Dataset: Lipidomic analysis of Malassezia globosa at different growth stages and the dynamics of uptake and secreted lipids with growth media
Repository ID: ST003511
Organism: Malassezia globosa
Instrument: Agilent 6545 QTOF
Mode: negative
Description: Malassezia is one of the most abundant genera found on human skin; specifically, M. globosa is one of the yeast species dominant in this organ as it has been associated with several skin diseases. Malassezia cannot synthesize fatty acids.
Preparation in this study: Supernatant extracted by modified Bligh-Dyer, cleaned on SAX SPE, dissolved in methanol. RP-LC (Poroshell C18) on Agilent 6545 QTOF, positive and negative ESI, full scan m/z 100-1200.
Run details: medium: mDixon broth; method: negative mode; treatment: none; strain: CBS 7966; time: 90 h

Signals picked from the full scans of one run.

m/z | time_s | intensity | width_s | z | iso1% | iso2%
513.328 | 1295 | 1.1e3 | 4 | - | - | -
805.986 | 1295 | 9.6e2 | 12 | - | - | -
532.319 | 1296 | 1.1e3 | 14 | - | - | -
415.314 | 1297 | 1.7e3 | 8 | - | - | -
104.001 | 1297 | 9.2e2 | 9 | - | - | -
133.009 | 1297 | 1.6e3 | 3 | - | - | -
462.313 | 1297 | 1.3e3 | 3 | - | - | -
139.007 | 1298 | 1.6e3 | 9 | - | - | -
309.174 | 1298 | 9.3e2 | 9 | - | - | -
443.320 | 1298 | 9.1e2 | 10 | - | - | -
429.304 | 1298 | 1.3e3 | 4 | - | - | -
186.956 | 1298 | 9.2e2 | 5 | - | - | -
1833.425 | 1300 | 8.6e2 | 2 | 1 | 115 | -
128.998 | 1301 | 1.3e3 | 10 | - | - | -
162.007 | 1301 | 1.2e3 | 7 | - | - | -
118.996 | 1301 | 1.0e3 | 4 | - | - | -
1835.433 | 1302 | 1.1e3 | 4 | 1 | 88 | 70
313.079 | 1303 | 1.8e3 | 7 | - | - | -
206.013 | 1303 | 9.2e2 | 5 | - | - | -
709.649 | 1303 | 9.8e2 | 18 | - | - | -
312.173 | 1304 | 1.2e3 | 2 | - | - | -
415.318 | 1304 | 1.6e3 | 19 | - | - | -
218.031 | 1304 | 1.0e3 | 4 | - | - | -
234.027 | 1305 | 1.1e3 | 3 | - | - | -
516.324 | 1306 | 1.8e3 | 25 | - | - | -
460.334 | 1306 | 9.5e2 | 15 | - | - | -
248.969 | 1307 | 8.6e2 | 4 | - | - | -
255.234 | 1307 | 9.9e2 | 14 | - | - | -
115.001 | 1307 | 9.1e2 | 6 | - | - | -
170.833 | 1307 | 8.8e2 | 7 | - | - | -
490.317 | 1307 | 1.2e3 | 25 | 1 | 39 | -
146.012 | 1308 | 1.3e3 | 9 | - | - | -
559.331 | 1308 | 8.9e2 | 9 | - | - | -
371.067 | 1308 | 8.8e2 | 11 | - | - | -
104.997 | 1308 | 1.7e3 | 2 | - | - | -
335.012 | 1308 | 9.8e2 | 36 | - | - | -
1644.348 | 1308 | 1.9e3 | 6 | 1 | 71 | 43
248.971 | 1308 | 8.4e2 | 17 | - | - | -
297.048 | 1309 | 1.6e3 | 9 | - | - | -
1641.351 | 1309 | 1.6e3 | 6 | - | - | -
